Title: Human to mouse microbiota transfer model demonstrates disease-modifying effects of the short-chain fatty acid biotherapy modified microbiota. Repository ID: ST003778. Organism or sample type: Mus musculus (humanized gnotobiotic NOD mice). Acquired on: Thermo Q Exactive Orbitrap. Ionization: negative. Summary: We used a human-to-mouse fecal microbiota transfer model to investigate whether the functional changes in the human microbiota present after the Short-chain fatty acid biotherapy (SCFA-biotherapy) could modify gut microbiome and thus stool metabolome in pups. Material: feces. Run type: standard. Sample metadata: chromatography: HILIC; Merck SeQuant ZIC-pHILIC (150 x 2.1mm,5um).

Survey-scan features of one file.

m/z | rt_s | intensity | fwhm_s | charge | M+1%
339.1997 | 1651 | 1.6e5 | 24 | - | -
228.2047 | 1652 | 1.6e6 | 40 | 1 | 10
489.3028 | 1652 | 1.0e6 | 43 | 1 | 32
762.4789 | 1652 | 2.1e5 | 70 | - | -
145.1233 | 1652 | 1.9e5 | 17 | - | -
353.2002 | 1652 | 1.7e5 | 30 | - | -
679.5019 | 1653 | 6.7e5 | 56 | 1 | 18
474.3135 | 1653 | 2.5e5 | 33 | - | -
220.1346 | 1653 | 1.7e5 | 17 | - | -
213.0556 | 1653 | 1.7e5 | 28 | - | -
103.0399 | 1658 | 3.2e5 | 70 | - | -
717.4820 | 1658 | 1.7e5 | 28 | - | -
106.0409 | 1662 | 9.0e5 | 5 | - | -
699.4773 | 1663 | 2.9e5 | 70 | - | -
96.9599 | 1666 | 2.3e5 | 55 | - | -
106.0409 | 1670 | 6.9e5 | 4 | - | -
248.9731 | 1671 | 2.1e5 | 21 | - | -
537.2870 | 1681 | 4.9e5 | 60 | - | -
400.8671 | 1681 | 2.9e5 | 33 | - | -
107.0362 | 1683 | 1.5e5 | 9 | - | -
106.0409 | 1692 | 4.4e5 | 7 | - | -
535.2881 | 1693 | 1.4e6 | 55 | 1 | 29
538.2904 | 1694 | 1.5e5 | 45 | - | -
222.9147 | 1695 | 1.6e5 | 38 | - | -
125.8997 | 1696 | 4.5e5 | 43 | - | -
123.9019 | 1697 | 6.6e5 | 40 | - | -
106.0409 | 1699 | 8.1e5 | 7 | - | -
109.0406 | 1699 | 1.8e5 | 5 | - | -
132.0564 | 1699 | 1.7e5 | 5 | - | -
107.0361 | 1699 | 1.5e5 | 5 | - | -
713.4729 | 1700 | 3.5e5 | 32 | - | -
288.1562 | 1701 | 4.0e5 | 35 | 1 | 15
114.9361 | 1703 | 7.2e5 | 74 | - | -
93.0344 | 1706 | 1.7e5 | 15 | - | -
116.9343 | 1707 | 4.0e5 | 58 | - | -
150.0017 | 1718 | 1.3e6 | 19 | - | -
106.0409 | 1719 | 9.6e5 | 5 | - | -
109.0406 | 1719 | 1.8e5 | 11 | - | -
107.0361 | 1719 | 1.7e5 | 5 | - | -
167.9315 | 1721 | 3.0e5 | 86 | - | -
101.9807 | 1739 | 2.0e5 | 181 | - | -
146.9658 | 1742 | 1.6e6 | 98 | - | -
185.9631 | 1747 | 1.5e5 | 129 | - | -
106.0409 | 1784 | 1.2e6 | 4 | 1 | 5
109.0406 | 1784 | 2.7e5 | 4 | - | -
107.0361 | 1784 | 1.9e5 | 4 | - | -
107.0361 | 1805 | 1.6e5 | 10 | - | -
106.0409 | 1879 | 1.5e6 | 4 | 1 | 6
109.0406 | 1879 | 3.0e5 | 4 | - | -
107.0361 | 1879 | 2.7e5 | 4 | - | -
